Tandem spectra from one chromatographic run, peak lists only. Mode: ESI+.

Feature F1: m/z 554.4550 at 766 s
89.0599:62 95.0856:52 133.0863:49 154.1233:54 245.1516:70 272.2022:108 290.2117:64 522.4282:68 554.4545:999

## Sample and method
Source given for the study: environmental samples
MS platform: Q Exactive
Study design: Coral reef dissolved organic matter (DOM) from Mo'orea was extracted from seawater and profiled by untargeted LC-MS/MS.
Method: Q Exactive LC-MS/MS, PPL extract
Material: seawater DOM (PPL extract)
Setting: coral reef, Mo'orea
Data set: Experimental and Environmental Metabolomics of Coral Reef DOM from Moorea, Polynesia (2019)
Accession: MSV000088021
